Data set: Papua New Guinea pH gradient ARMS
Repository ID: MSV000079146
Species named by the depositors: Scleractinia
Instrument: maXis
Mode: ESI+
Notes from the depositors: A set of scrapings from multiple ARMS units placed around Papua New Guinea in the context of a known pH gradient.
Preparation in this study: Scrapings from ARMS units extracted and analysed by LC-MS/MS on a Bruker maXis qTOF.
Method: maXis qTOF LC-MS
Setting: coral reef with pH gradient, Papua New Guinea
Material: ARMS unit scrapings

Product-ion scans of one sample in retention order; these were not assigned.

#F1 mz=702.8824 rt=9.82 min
VS [>50%]: 226.9498
S [20-50%]: 294.9367; 362.9269
M [5-20%]: 158.9606; 227.9526; 430.9106; 466.5246
W [<5%]: 136.1357; 197.9723; 218.9241; 219.1332; 244.9311; 429.2859; 498.9110; 545.3923; 597.4440; 637.2833; 638.8539

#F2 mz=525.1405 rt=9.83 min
VS [>50%]: 225.0875; 522.5978
S [20-50%]: 226.0969; 290.0428; 461.1907; 523.5961
M [5-20%]: 185.1328; 226.9470; 237.1633; 243.1110; 252.8711; 253.8726; 258.0621; 259.0797; 291.0435; 351.0705; 354.2174; 464.5262

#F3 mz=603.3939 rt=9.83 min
VS [>50%]: 226.9479
S [20-50%]: 90.9730; 265.9517; 511.3111; 535.3406; 536.3339
M [5-20%]: 140.9574; 158.9608; 159.9638; 174.0891; 191.1021; 288.1693; 366.9147; 399.2463; 413.2737; 488.4106; 535.4570; 543.3770

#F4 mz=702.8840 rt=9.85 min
VS [>50%]: 226.9484
S [20-50%]: 362.9262; 430.9098
M [5-20%]: 158.9585; 174.9350; 227.9509; 228.9564; 294.9344; 295.9367; 336.9120; 363.9305; 371.3003; 399.3323; 430.8361; 498.8988; 510.8098; 567.8994; 635.4054

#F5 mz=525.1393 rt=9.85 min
VS [>50%]: 522.5975
S [20-50%]: 184.8857; 523.6019
M [5-20%]: 184.9750; 192.9272; 195.1037; 225.0871; 227.9547; 236.1796; 252.8706; 253.8844; 265.9543; 279.0421; 362.2923; 393.2390; 455.3430; 458.3187; 523.2911

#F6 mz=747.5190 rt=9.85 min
VS [>50%]: 200.9489; 226.9495; 336.9246; 745.4730
S [20-50%]: 227.9456; 294.9428; 337.9422; 404.9156; 473.8280; 478.3493; 493.2545; 514.9022; 576.2247
M [5-20%]: 335.0792; 393.3101; 430.9099; 446.9081; 472.8806

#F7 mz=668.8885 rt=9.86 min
VS [>50%]: 226.9482
S [20-50%]: 158.9592; 265.9554; 294.9390; 362.9262; 430.9157; 566.8729; 665.5768; 666.5467
M [5-20%]: 149.0627; 393.8826; 394.8825; 467.5379; 472.8806; 516.7780; 532.8536; 635.8771; 665.5279

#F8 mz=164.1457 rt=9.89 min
VS [>50%]: 134.0934; 135.1033
S [20-50%]: 120.0791; 149.1174
M [5-20%]: 106.0593; 108.0774; 118.0634; 119.0754; 121.0919; 122.0909; 130.0611; 132.0706; 136.1065; 138.0935; 146.0946; 147.0873; 148.1098; 164.1436

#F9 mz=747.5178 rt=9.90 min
VS [>50%]: 336.9246
S [20-50%]: 226.9514; 479.3546
M [5-20%]: 158.9579; 200.9512; 218.9186; 270.9789; 294.9458; 310.9201; 316.2630; 342.9779; 375.3424; 404.9101; 411.2863; 420.8913; 472.9322; 477.3357; 678.6160

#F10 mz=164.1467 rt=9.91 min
VS [>50%]: 134.0953; 135.1033
S [20-50%]: 136.1038; 149.1157
M [5-20%]: 107.0729; 108.0813; 118.9644; 120.0786; 121.0875; 122.0916; 134.0653; 146.0943; 148.1162; 150.0415; 150.1244
W [<5%]: 134.9632; 145.0617

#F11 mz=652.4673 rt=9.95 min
VS [>50%]: 584.4676; 585.4756
S [20-50%]: 158.9620; 226.9500; 242.9225; 362.9174
M [5-20%]: 200.1424; 221.1289; 227.9507; 265.9651; 310.9264; 336.9243; 380.9605; 443.2769; 494.2061; 524.4760; 586.4781; 623.4384

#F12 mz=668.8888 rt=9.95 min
VS [>50%]: 226.9485; 430.9026; 665.5449
S [20-50%]: 158.9630; 227.9448; 326.8969; 362.9242; 498.9129; 666.5543
M [5-20%]: 286.9503; 336.9308; 371.1654; 464.8572; 465.2076; 466.5279; 487.3282; 531.2800; 599.2830

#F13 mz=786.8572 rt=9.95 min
VS [>50%]: 226.9484
S [20-50%]: 158.9615; 311.9305; 430.9095; 446.9146; 566.9001; 606.4515; 784.5959
M [5-20%]: 143.0812; 362.9243; 378.8929; 380.9294; 421.8947; 496.4119; 512.8593; 517.3854; 584.4574; 670.9416

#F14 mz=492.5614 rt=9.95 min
VS [>50%]: 107.9694; 200.9479; 268.3000; 280.8940; 298.9160; 355.2212; 424.1296
S [20-50%]: 111.1145; 129.9880; 137.1311; 158.9599; 203.0671; 226.9585; 271.8880; 361.2444; 405.2167; 419.3966; 490.3203

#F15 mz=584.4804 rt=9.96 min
VS [>50%]: 226.9511; 242.9134
S [20-50%]: 90.9782; 165.1364; 207.1306; 209.1088; 224.1357; 236.1271; 285.2156; 288.0749; 316.3208; 320.2549; 329.1088; 341.3150; 383.2943; 417.2987; 543.5130; 582.4382

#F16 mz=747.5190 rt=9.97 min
VS [>50%]: 200.9517; 226.9474; 336.9250; 404.9133; 469.2900; 479.3435
S [20-50%]: 147.1273; 327.1872; 339.0428; 362.9396; 447.9025; 469.2598; 470.2880; 478.3484; 481.3588; 515.8996; 541.8625; 681.7615

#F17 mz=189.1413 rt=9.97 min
VS [>50%]: 134.0944; 149.1198
S [20-50%]: 135.0943
M [5-20%]: 136.1210; 136.1419; 145.0873; 150.1261; 160.1039; 167.9352; 174.1170; 186.1268; 189.1374

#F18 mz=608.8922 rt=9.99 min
VS [>50%]: 200.9495
S [20-50%]: 336.9213
M [5-20%]: 132.9631; 134.9995; 149.0647; 150.1260; 158.9607; 189.1610; 195.1362; 197.9710; 226.9469; 242.9465; 244.9888; 265.9658; 266.9737; 431.9097; 605.4202; 606.4000

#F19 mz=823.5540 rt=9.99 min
VS [>50%]: 158.9617; 226.9476; 404.9159; 430.9100; 485.3555
S [20-50%]: 222.0493; 296.1855; 336.9258; 397.2937; 407.3291; 435.3080; 453.3207; 476.8824; 566.8741; 628.5146; 666.8159; 702.8532; 706.5356

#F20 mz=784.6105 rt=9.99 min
VS [>50%]: 226.9462; 242.9230; 447.9005
S [20-50%]: 158.9572; 164.9190; 210.9142; 228.9558; 235.1281; 290.0388; 362.9206; 378.9109; 404.9091; 504.4323; 511.9059; 515.8804; 544.8824; 625.8531; 782.5087

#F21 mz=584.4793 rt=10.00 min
VS [>50%]: 200.9498; 226.9495; 244.9389
S [20-50%]: 90.9782; 129.9938; 135.0781; 158.9557; 213.1718; 224.1301; 243.9412; 250.9842; 279.1976; 294.9298; 310.8334; 310.9387; 380.8113; 505.0941; 537.5928

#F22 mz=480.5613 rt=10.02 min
VS [>50%]: 120.9914; 137.0587; 173.0136; 200.9498; 216.9197; 230.9229; 242.2864; 270.3050; 441.3134; 478.5292
S [20-50%]: 52.0719; 158.9631; 174.9456; 209.0144; 230.0600; 387.0988; 431.2701; 475.8804

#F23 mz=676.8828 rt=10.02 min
VS [>50%]: 336.9242; 404.9115; 472.8980
S [20-50%]: 200.9525; 265.9606; 331.1418; 336.9610; 362.9177; 430.9155; 650.8769
M [5-20%]: 158.9555; 226.9477; 434.8900; 447.9123; 469.9228; 540.8880; 583.8828; 613.3366

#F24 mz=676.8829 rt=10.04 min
VS [>50%]: 404.9152; 472.8965
S [20-50%]: 226.9487; 336.9240; 430.9257
M [5-20%]: 129.9828; 131.9123; 193.1237; 198.9530; 200.9447; 270.9648; 333.9474; 386.8444; 401.8581; 406.9329; 503.2993; 540.8808; 674.5131

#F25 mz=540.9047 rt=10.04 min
VS [>50%]: 200.9520; 336.9239
S [20-50%]: 226.9503
M [5-20%]: 158.9631; 164.1384; 204.1773; 265.9600; 266.9551; 268.9456; 272.2423; 285.2904; 296.2892; 362.9331; 435.5046; 449.3774; 474.3969; 527.7120; 538.5892

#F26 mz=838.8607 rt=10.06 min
VS [>50%]: 226.9487; 362.9246; 430.9127
S [20-50%]: 498.9015; 773.5179
M [5-20%]: 158.9630; 200.9456; 265.9710; 294.9392; 336.9330; 364.9265; 431.9283; 566.8948; 571.2893; 691.4742; 774.5220; 775.5181; 796.5200

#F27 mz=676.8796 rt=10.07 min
VS [>50%]: 200.9518; 226.9471
S [20-50%]: 150.1268; 336.9249; 362.9254; 404.9131
M [5-20%]: 109.1077; 158.9638; 265.9618; 268.9589; 291.1324; 294.9379; 298.9073; 333.9586; 446.9088; 471.3289; 577.8033; 674.6376

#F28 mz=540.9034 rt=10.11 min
VS [>50%]: 200.9510
S [20-50%]: 226.9497
M [5-20%]: 90.9903; 107.9678; 129.9844; 135.0005; 158.9689; 159.9742; 197.9726; 242.9479; 253.8794; 295.0142; 308.3357; 309.1609; 436.3460; 498.2690; 507.2967; 537.5878

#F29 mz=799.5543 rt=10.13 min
VS [>50%]: 226.9501; 362.9221
S [20-50%]: 147.9951; 157.1012; 177.1208; 184.0771; 200.9560; 294.9291; 347.1341; 349.2955; 388.8576; 394.8735; 430.9108; 522.2955; 529.5312; 583.4210; 764.7785; 797.5132

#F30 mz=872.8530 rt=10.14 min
VS [>50%]: 226.9458
S [20-50%]: 217.9256; 294.9330; 362.9299; 430.9118; 600.8403; 648.9042; 673.4308
M [5-20%]: 174.9503; 352.9090; 432.9277; 447.8860; 475.3276; 480.5399; 634.8719; 668.8627; 775.4708; 804.8226

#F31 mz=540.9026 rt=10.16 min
VS [>50%]: 200.9491
S [20-50%]: 201.9579; 226.9466; 470.3290; 470.3675
M [5-20%]: 121.0956; 129.9869; 145.9677; 213.1475; 265.9659; 267.0863; 268.9370; 308.9192; 431.2586; 497.2744; 505.3289; 538.5908; 539.3256

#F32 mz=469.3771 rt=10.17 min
VS [>50%]: 466.5267; 467.5335
S [20-50%]: 129.9849; 200.9497
M [5-20%]: 128.9506; 130.9834; 132.0607; 197.9757; 203.0269; 226.9361; 245.0141; 265.9573; 281.0168; 345.2721; 401.2912; 413.2112; 467.1030; 467.3396

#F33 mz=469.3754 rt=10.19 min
VS [>50%]: 466.5348; 467.5357
S [20-50%]: 129.9857
M [5-20%]: 90.9766; 130.0061; 158.9606; 200.9482; 215.2581; 221.9671; 242.2824; 263.0028; 265.1341; 266.9584; 363.7791; 399.2452; 402.1894; 451.4682; 467.2458

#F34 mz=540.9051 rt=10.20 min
VS [>50%]: 200.9503; 226.9504
S [20-50%]: 108.0872; 201.9584; 538.5998
M [5-20%]: 90.9785; 129.9806; 130.9882; 135.0034; 190.1593; 268.9881; 269.2558; 349.2076; 470.3840; 472.3489; 484.2617; 538.2705; 539.3423

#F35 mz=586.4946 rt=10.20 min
VS [>50%]: 226.9488
S [20-50%]: 90.9785; 123.1087; 133.0990; 158.9658; 160.1195; 179.0630; 192.0990; 211.1404; 221.1521; 224.0951; 232.9064; 243.9427; 244.9305; 274.1800; 315.1124; 319.2203; 564.0128

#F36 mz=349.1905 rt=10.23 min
VS [>50%]: 215.1178; 337.1371; 347.1500; 347.2909
S [20-50%]: 347.2242

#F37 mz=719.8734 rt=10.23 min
VS [>50%]: 226.9496
S [20-50%]: 158.9605; 174.9456; 200.9497; 336.9252; 430.9095; 586.4698
M [5-20%]: 90.9746; 243.9364; 266.9648; 294.9329; 310.9229; 339.9641; 363.9080; 472.8981; 716.4540; 716.4966; 717.5374

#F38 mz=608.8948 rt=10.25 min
VS [>50%]: 200.9515
S [20-50%]: 134.9998; 158.9630; 226.9471; 293.1512
M [5-20%]: 103.0068; 129.9924; 159.9683; 177.1664; 201.9424; 265.9580; 268.9389; 283.1764; 335.1703; 362.9205; 535.3421; 563.2943; 606.5320

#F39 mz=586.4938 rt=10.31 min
VS [>50%]: 586.4874
M [5-20%]: 158.9649; 200.9480; 221.9662; 226.9505; 243.9418; 265.9571; 270.9789; 279.1729
W [<5%]: 150.1241; 175.9518; 189.1607; 211.1367; 242.0880; 244.9328; 283.1157; 341.1613; 385.3017

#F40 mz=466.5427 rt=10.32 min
VS [>50%]: 466.5375
S [20-50%]: 158.9671
M [5-20%]: 129.9872; 175.0659; 187.0072; 189.0540; 194.1226; 197.9736; 226.9477; 227.9557; 242.2738; 291.1350; 301.2216; 329.1743; 359.2154; 367.1808; 400.3832; 464.4624

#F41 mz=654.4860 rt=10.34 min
VS [>50%]: 586.4812
S [20-50%]: 226.9503; 587.4903
M [5-20%]: 158.9680; 222.1187; 230.9259; 243.9433; 244.9292; 264.2650; 283.2826; 336.9185; 355.2536; 376.2425; 449.3048; 462.9057; 495.5597; 588.4875; 608.4629

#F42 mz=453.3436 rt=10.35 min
VS [>50%]: 187.0361
M [5-20%]: 106.9531; 132.9852; 135.0079; 190.0454; 205.0044; 243.2097; 301.1434; 319.2262; 320.1051; 336.8110; 385.1738; 385.2050; 385.3048; 411.3223; 413.2709; 416.9535; 453.3426

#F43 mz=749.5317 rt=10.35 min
VS [>50%]: 200.9481; 226.9498; 710.3839
S [20-50%]: 274.9734; 290.0826; 296.9359; 301.2520; 322.1129; 339.3873; 392.8754; 430.2574; 430.8975; 480.3737; 498.9103; 547.2944; 678.5921; 709.3816; 747.4754

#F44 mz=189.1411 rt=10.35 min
VS [>50%]: 134.0986; 149.1183
S [20-50%]: 135.1001; 150.1236; 160.1079; 173.0935; 189.1411
M [5-20%]: 103.9551; 131.0785; 135.8695; 148.1130; 159.0973; 173.1249; 174.1135; 174.1306; 175.0839

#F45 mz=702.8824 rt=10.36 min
VS [>50%]: 226.9499
S [20-50%]: 158.9630; 362.9283
M [5-20%]: 227.9514; 294.9385; 430.9131
W [<5%]: 235.1027; 364.9324; 390.9715; 422.2524; 498.8604; 564.4838; 636.4896; 637.4579; 640.4360; 643.5473; 700.5450; 700.6609

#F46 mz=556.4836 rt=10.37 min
VS [>50%]: 158.9661; 226.9499
S [20-50%]: 107.9658; 119.0842; 133.0997; 141.1057; 160.1153; 200.9502; 216.9260; 217.0822; 218.9247; 223.0964; 227.9531; 243.1006; 276.9334; 319.2682; 348.2022; 352.1686

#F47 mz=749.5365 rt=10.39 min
VS [>50%]: 158.9618; 200.9463; 226.9506; 373.0631; 394.9003; 429.3194; 452.5151; 479.3098; 492.8680; 495.2834; 496.3514; 522.3240; 540.8846; 551.6715; 620.0906; 683.4678; 709.3926; 746.5938

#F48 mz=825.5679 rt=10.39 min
VS [>50%]: 158.9621; 226.9492; 294.9366; 362.9243; 381.1909; 404.9229; 420.8837; 465.2236; 494.5733; 521.3073; 605.9243
S [20-50%]: 284.9052; 311.2534; 391.3213; 411.3143; 755.3691; 796.8484; 823.5568

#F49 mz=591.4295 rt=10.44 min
VS [>50%]: 150.0998; 158.9588; 174.9379; 200.1367; 200.9536; 225.0919; 252.8672; 258.0656; 279.2587; 290.0401; 336.1991; 393.2752; 484.9367; 499.3517; 588.0959; 588.5464; 589.4498; 589.5556

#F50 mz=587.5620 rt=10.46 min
VS [>50%]: 143.0787; 158.9643; 174.9378; 200.9510; 243.2110; 265.1470; 389.2162; 449.3870; 585.7425
S [20-50%]: 159.1148; 165.1180; 197.1325; 226.9529; 242.9256; 256.1634; 362.2471; 456.8248; 499.3659

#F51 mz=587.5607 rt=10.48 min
VS [>50%]: 109.1017; 129.9812; 148.0006; 152.0691; 158.9668; 200.9541; 227.9641; 315.1232; 385.1868; 450.4078; 526.4149; 580.2169; 585.4203
S [20-50%]: 165.1202; 226.9543; 257.1424; 336.9245; 585.3652

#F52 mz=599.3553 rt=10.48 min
VS [>50%]: 226.9502; 239.1031; 487.2181
S [20-50%]: 158.9617; 430.9107; 488.2146
M [5-20%]: 122.1018; 134.1043; 216.9171; 228.9477; 262.9675; 358.1530; 375.0890; 489.2236; 492.5439; 533.4749; 556.4668; 597.4817

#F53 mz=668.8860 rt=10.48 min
VS [>50%]: 226.9507; 362.9264; 430.9131
S [20-50%]: 158.9645; 242.9196; 265.9622; 276.9487; 394.3969; 531.3304; 532.4550; 535.2922; 566.8946; 579.4262; 613.4409; 616.7430; 634.8999; 665.5384; 666.5530

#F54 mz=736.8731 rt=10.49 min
VS [>50%]: 226.9504; 667.5251
S [20-50%]: 362.9265; 430.9119; 498.8979; 566.8917; 668.5424
M [5-20%]: 158.9628; 261.0571; 293.1496; 321.2077; 379.9163; 449.3735; 466.2271; 494.5734; 636.8773; 669.5275; 669.6019

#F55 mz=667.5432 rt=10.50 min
VS [>50%]: 226.9496; 362.9276
S [20-50%]: 158.9614; 200.9467; 363.9220; 495.5779; 665.5333
M [5-20%]: 121.1009; 227.9638; 327.8976; 361.2590; 386.1830; 430.9168; 532.4706; 601.3595; 660.8237; 665.5438; 665.5986

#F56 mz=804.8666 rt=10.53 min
VS [>50%]: 226.9493; 801.5629
S [20-50%]: 158.9628; 362.9248; 430.9125; 605.3826; 702.8669; 802.5535
M [5-20%]: 138.1002; 266.1791; 378.9051; 567.9154; 600.4913; 667.3852; 667.5300; 770.8593; 801.6801; 802.8977

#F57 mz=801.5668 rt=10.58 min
VS [>50%]: 226.9502
S [20-50%]: 158.9612; 265.9745; 294.9357; 362.9233; 430.9147; 464.8578; 495.3267; 667.5175
M [5-20%]: 129.9859; 258.9202; 328.9011; 375.1333; 422.8810; 465.0381; 530.3131; 597.4435; 799.4612

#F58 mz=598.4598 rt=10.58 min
VS [>50%]: 158.9596; 226.9504; 341.1711; 359.1795
S [20-50%]: 216.9226
M [5-20%]: 105.0694; 150.1282; 227.9572; 271.1505; 283.2676; 314.1810; 328.3202; 342.1754; 360.1848; 362.9287; 390.1678; 566.4263; 596.4286

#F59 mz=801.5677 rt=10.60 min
VS [>50%]: 226.9500; 226.9978; 396.0909; 430.9131; 632.4760; 667.5245; 799.4720
S [20-50%]: 158.9636; 256.9546; 266.9785; 336.9189; 469.9092; 486.9204; 529.3650; 566.8958; 760.8145; 797.5197; 799.5327

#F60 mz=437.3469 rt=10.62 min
VS [>50%]: 107.9652; 172.0471; 193.0768; 237.0309; 237.1014; 295.1565; 351.2113; 358.2432; 367.2302; 371.1562; 375.2058; 381.0496; 394.1793; 419.2374; 435.2805
S [20-50%]: 348.2412; 433.9237; 435.2099

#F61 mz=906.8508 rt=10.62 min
VS [>50%]: 226.9460; 430.9097; 498.8981
S [20-50%]: 294.9274; 362.9203; 431.9222; 565.2850; 566.8872; 573.3057
M [5-20%]: 358.2658; 363.9348; 437.3501; 438.3585; 488.8492; 630.3243; 634.8717; 635.8951; 687.5126

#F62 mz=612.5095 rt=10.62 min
VS [>50%]: 610.4755
S [20-50%]: 108.0893; 136.0402; 200.9501; 226.9434; 235.1625; 247.0843; 266.2760; 336.9729; 381.2050; 407.0534; 437.3257; 574.2730; 589.7183; 592.4630; 609.5143; 610.2947; 610.4106

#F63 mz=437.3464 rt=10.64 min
VS [>50%]: 112.1069; 116.1033; 117.9964; 146.9806; 164.0824; 186.1329; 228.0151; 237.1413; 244.2053; 249.1126; 257.0625; 261.1953; 287.1627; 302.2109; 391.7688; 409.2770; 435.2643
S [20-50%]: 129.9857

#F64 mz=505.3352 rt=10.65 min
VS [>50%]: 437.3330
M [5-20%]: 116.9885; 123.0183; 124.9217; 144.9392; 158.9617; 301.2050; 310.9188; 437.2423; 438.3353; 439.1507; 464.9983; 485.3748; 487.2269; 502.4035; 503.2919; 503.4060
W [<5%]: 90.9785

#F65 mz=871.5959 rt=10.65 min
VS [>50%]: 226.9526; 430.9114; 593.2737
S [20-50%]: 414.2646; 494.5715; 530.8682; 594.2798; 600.5013
M [5-20%]: 158.9657; 159.1138; 325.1683; 335.2144; 362.9238; 437.3383; 500.4193; 631.3642; 802.5312; 869.6613

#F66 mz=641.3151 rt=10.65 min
VS [>50%]: 437.3372; 438.3299
S [20-50%]: 162.0113; 226.9526; 265.9600; 311.1505; 336.9338; 337.2052; 362.9295; 506.3472; 517.3851
M [5-20%]: 200.9581; 373.1540; 376.2900; 473.2967; 573.3140; 638.4852; 639.3958

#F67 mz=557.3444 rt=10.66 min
VS [>50%]: 209.1126
M [5-20%]: 158.9633; 180.1112; 181.1117; 210.1204; 225.0891; 226.9496; 227.1207; 293.2047; 322.2461; 445.2071
W [<5%]: 135.0811; 194.1266; 216.9228; 265.1684; 333.0781; 446.2120; 447.1990

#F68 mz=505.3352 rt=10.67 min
VS [>50%]: 437.3371
M [5-20%]: 129.9904; 177.0874; 226.9451; 253.8788; 268.2644; 270.1388; 292.2919; 301.2020; 310.9790; 330.2451; 375.1757; 393.2322; 401.2726; 439.3433; 503.1664; 503.3989; 503.4700

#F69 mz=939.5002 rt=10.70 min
VS [>50%]: 871.4873; 872.4937
S [20-50%]: 158.9660; 226.9511; 279.1655; 405.9181; 413.2526; 430.9020; 873.5012; 935.6944
M [5-20%]: 150.1242; 200.9625; 362.9309; 505.3242; 566.8849; 588.4964; 603.3188; 936.6909

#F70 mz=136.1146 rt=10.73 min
VS [>50%]: 121.0875
S [20-50%]: 120.0801; 122.0920; 134.0961; 136.1115
M [5-20%]: 91.0569; 93.0590; 94.0685; 96.0788; 103.0559; 104.0493; 106.0652; 109.0833; 117.0559; 118.0658; 121.1323; 124.0741; 132.0753

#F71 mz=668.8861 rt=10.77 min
VS [>50%]: 226.9524
S [20-50%]: 158.9619; 362.9306; 430.9142; 566.8799; 634.9061; 666.5518
M [5-20%]: 165.1254; 226.9871; 365.2487; 367.1758; 461.1733; 499.9023; 520.8397; 533.4557; 597.1260; 665.4810; 665.5536

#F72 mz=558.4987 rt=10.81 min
VS [>50%]: 216.9261; 226.9519
S [20-50%]: 158.9657; 159.8666; 190.9191; 218.9228; 227.9598; 328.3296; 366.9244; 385.1898; 403.2991; 416.7995; 423.3627; 448.2092; 495.5869; 524.3479; 531.3575; 540.4705

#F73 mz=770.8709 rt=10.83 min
VS [>50%]: 226.9511; 362.9243
S [20-50%]: 294.9407; 430.9186
M [5-20%]: 150.1257; 158.9583; 227.9524; 265.9634; 289.1618; 296.9466; 297.1867; 326.9068; 363.9337; 446.8962; 469.9900; 495.5768; 498.9011; 500.9137

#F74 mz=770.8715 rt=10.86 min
VS [>50%]: 226.9503
S [20-50%]: 158.9659; 294.9378; 362.9285; 430.9164
M [5-20%]: 150.1245; 228.9426; 263.1202; 299.2131; 422.8658; 431.9154; 498.8953; 501.9928; 573.3365; 643.5469; 752.3915; 767.5117
W [<5%]: 229.7534
